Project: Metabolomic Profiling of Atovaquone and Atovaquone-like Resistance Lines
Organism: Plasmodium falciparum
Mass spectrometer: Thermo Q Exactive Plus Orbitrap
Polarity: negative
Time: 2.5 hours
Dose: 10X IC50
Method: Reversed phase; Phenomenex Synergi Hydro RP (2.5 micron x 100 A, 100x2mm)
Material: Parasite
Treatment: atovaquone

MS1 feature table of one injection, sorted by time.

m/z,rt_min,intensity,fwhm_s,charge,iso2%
96.970,0.71,4.3e5,29,-,-
238.981,0.75,1.5e5,4,1,14
187.010,0.76,3.6e5,4,1,15
359.015,0.76,3.5e5,4,1,12
379.004,0.76,3.2e5,2,1,26
485.049,0.76,3.2e5,2,1,37
229.057,0.76,3.1e5,4,1,12
329.022,0.76,2.5e5,4,1,26
371.069,0.76,1.4e5,3,1,24
176.981,0.76,1.2e5,4,1,36
282.157,0.76,1.2e5,4,1,-
331.969,0.76,1.1e5,4,-,-
237.993,0.76,9.1e4,4,-,-
301.027,0.77,5.7e5,3,1,28
425.040,0.78,4.7e5,3,1,22
318.996,0.78,1.4e5,5,-,-
383.030,0.78,1.1e5,4,1,31
507.043,0.79,4.0e5,2,1,23
284.029,0.79,4.0e5,5,1,16
589.046,0.79,2.1e5,3,1,29
671.050,0.79,1.3e5,3,1,-
269.013,0.79,1.2e5,5,1,13
400.998,0.79,1.2e5,3,1,-
311.060,0.79,1.1e5,4,-,-
529.038,0.81,5.2e5,6,1,12
693.044,0.81,1.6e5,6,1,14
611.041,0.82,2.6e5,6,1,11
709.018,0.83,1.1e5,12,1,20
141.033,0.85,1.7e5,4,-,-
140.999,0.85,1.5e5,4,-,-
141.000,0.86,2.0e5,6,-,-
627.015,0.86,1.4e5,15,1,19
203.023,0.90,1.7e5,6,-,-
255.107,0.90,1.0e5,7,-,-
545.012,0.93,2.2e5,16,1,-
383.004,0.93,1.1e5,16,-,-
141.005,0.93,1.1e5,9,-,-
396.979,0.93,1.0e5,13,-,-
463.009,0.94,6.1e5,16,-,-
127.001,0.94,4.0e5,11,-,-
121.030,0.94,1.9e5,5,-,-
141.033,0.94,1.7e5,9,-,-
141.000,0.95,3.2e5,6,-,-
141.028,0.95,1.9e5,8,-,-
465.006,0.95,1.3e5,16,1,-
381.006,0.99,5.2e5,16,-,-
299.002,1.00,3.2e5,16,1,-
478.982,1.00,1.9e5,13,-,-
464.011,1.00,1.3e5,16,1,-
560.986,1.00,9.9e4,16,-,-
140.987,1.01,1.1e5,9,-,-
173.104,1.02,2.4e5,13,-,-
141.034,1.04,4.4e5,4,-,-
140.994,1.04,1.1e5,7,-,-
140.995,1.05,2.0e5,4,-,-
141.037,1.05,1.4e5,8,-,-
141.000,1.06,5.5e5,3,-,-
141.006,1.06,3.2e5,8,-,-
391.108,1.07,3.9e5,10,1,-
243.075,1.07,1.8e5,8,-,-
213.086,1.07,1.8e5,9,-,-
349.028,1.07,1.3e5,11,-,-
739.000,1.07,1.3e5,7,2,-
140.996,1.07,1.3e5,8,-,-
518.949,1.07,1.1e5,10,-,-
436.946,1.07,1.1e5,6,-,-
552.990,1.07,1.1e5,10,-,-
497.060,1.07,1.0e5,13,-,-
309.104,1.08,4.4e5,13,1,-
407.081,1.08,2.2e5,9,-,-
489.084,1.08,2.0e5,9,1,-
571.087,1.08,1.7e5,9,-,-
780.001,1.08,1.7e5,9,2,-
155.032,1.08,1.2e5,9,-,-
595.038,1.08,1.0e5,9,-,-
637.117,1.08,9.3e4,10,-,-
696.931,1.09,1.8e5,8,-,-
555.113,1.09,1.6e5,10,-,-
653.091,1.09,1.4e5,7,-,-
325.078,1.09,1.2e5,9,-,-
735.094,1.09,9.7e4,9,-,-
764.027,1.09,9.7e4,6,2,-
267.025,1.09,9.3e4,6,-,-
516.951,1.10,6.1e5,8,1,-
797.042,1.10,4.7e5,16,1,-
434.948,1.10,4.5e5,7,1,-
251.051,1.10,4.4e5,12,1,-
333.054,1.10,3.6e5,9,-,-
254.968,1.10,3.4e5,6,-,-
291.007,1.10,3.0e5,12,1,-
473.110,1.10,2.6e5,10,-,-
373.011,1.10,2.4e5,9,-,-
185.022,1.10,2.1e5,9,-,-
415.057,1.10,2.0e5,9,1,-
778.934,1.10,2.0e5,7,1,-
431.031,1.10,1.7e5,9,-,-
772.014,1.10,1.6e5,10,1,-
388.985,1.10,1.4e5,10,-,-
352.945,1.10,1.3e5,7,-,-
455.013,1.10,1.1e5,10,-,-
140.779,1.10,1.1e5,6,-,-
470.987,1.10,9.1e4,12,-,-
209.004,1.11,2.6e5,16,-,-
131.083,1.11,2.0e5,11,-,-
787.988,1.11,1.6e5,7,-,-
614.928,1.11,1.3e5,9,-,-
127.996,1.11,9.4e4,9,-,-
446.042,1.12,2.6e5,4,1,-
318.068,1.12,2.2e5,5,-,-
626.023,1.12,1.4e5,3,-,-
306.981,1.12,1.3e5,9,-,-
233.086,1.12,1.1e5,3,-,-
242.151,1.12,1.1e5,5,-,-
544.019,1.12,9.2e4,5,-,-
266.062,1.13,6.6e5,4,1,-
255.107,1.13,4.9e5,6,1,-
430.068,1.13,4.0e5,4,1,-
364.039,1.13,2.9e5,5,-,-
528.045,1.13,2.2e5,4,1,-
610.048,1.13,2.2e5,4,1,-
250.166,1.13,2.1e5,5,-,-
337.111,1.13,2.1e5,5,1,-
200.033,1.13,2.0e5,4,-,-
594.075,1.13,1.5e5,4,-,-
692.052,1.13,1.4e5,3,1,-
141.047,1.13,1.3e5,4,-,-
282.036,1.13,1.1e5,4,-,-
676.078,1.13,1.0e5,3,1,-
774.055,1.13,9.4e4,4,-,-
348.065,1.14,6.1e5,4,1,-
336.186,1.14,2.7e5,3,-,-
512.071,1.14,2.5e5,4,-,-
307.151,1.14,1.3e5,6,-,-
356.103,1.14,1.1e5,5,-,-
211.084,1.14,9.2e4,5,-,-
127.001,1.15,5.1e5,4,-,-
141.001,1.15,2.7e5,2,-,-
400.071,1.15,1.0e5,5,-,-
217.003,1.16,1.8e5,6,-,-
274.141,1.16,1.1e5,5,-,-
209.069,1.16,1.0e5,5,-,-
299.006,1.16,9.4e4,6,-,-
141.001,1.17,1.5e5,5,-,-
260.125,1.17,1.4e5,6,-,-
295.052,1.19,4.7e5,4,1,-
268.041,1.19,3.9e5,3,-,-
391.071,1.19,3.1e5,3,-,-
377.056,1.19,2.8e5,3,-,-
368.229,1.19,2.8e5,4,1,-
350.045,1.19,2.3e5,3,-,-
238.031,1.19,1.8e5,4,-,-
320.034,1.19,1.8e5,3,-,-
407.045,1.19,1.3e5,3,-,-
229.023,1.19,1.3e5,3,-,-
473.074,1.19,1.2e5,3,-,-
432.048,1.19,1.2e5,3,-,-
459.059,1.19,1.1e5,3,-,-
393.030,1.19,1.1e5,3,-,-
402.037,1.19,1.0e5,3,-,-
311.026,1.19,9.2e4,3,-,-
366.018,1.19,8.9e4,3,-,-
180.088,1.20,5.3e5,16,-,-
483.101,1.20,4.9e5,3,-,-
499.075,1.20,2.4e5,2,-,-
321.080,1.20,2.3e5,3,-,-
257.075,1.20,2.3e5,4,-,-
243.038,1.20,2.2e5,3,-,-
565.104,1.20,2.0e5,2,-,-
252.046,1.20,1.5e5,3,-,-
203.104,1.20,1.4e5,5,-,-
202.012,1.20,1.3e5,3,-,-
581.078,1.20,1.3e5,2,-,-
228.060,1.20,1.2e5,2,-,-
201.049,1.20,1.2e5,2,-,-
334.050,1.20,1.1e5,2,-,-
282.057,1.20,9.5e4,2,-,-
381.100,1.20,9.4e4,2,-,-
354.089,1.20,9.0e4,2,-,-
313.113,1.21,5.1e5,3,-,-
299.097,1.21,5.0e5,2,-,-
193.065,1.21,4.0e5,5,-,-
417.072,1.21,3.6e5,3,-,-
231.060,1.21,3.4e5,2,-,-
258.070,1.21,3.4e5,3,-,-
218.140,1.21,3.2e5,16,-,-
242.076,1.21,2.5e5,2,-,-
487.145,1.21,2.4e5,3,-,-
161.057,1.21,1.9e5,5,-,-
217.119,1.21,1.9e5,4,-,-
141.092,1.21,1.7e5,8,-,-
215.065,1.21,1.7e5,2,-,-
95.025,1.21,1.6e5,4,-,-
155.002,1.21,1.6e5,7,-,-
256.091,1.21,1.5e5,2,-,-
285.082,1.21,1.4e5,3,-,-
212.054,1.21,1.3e5,3,-,-
380.090,1.21,1.2e5,2,-,-
188.068,1.21,1.2e5,5,-,-
473.130,1.21,1.1e5,2,-,-
446.119,1.21,1.0e5,2,-,-
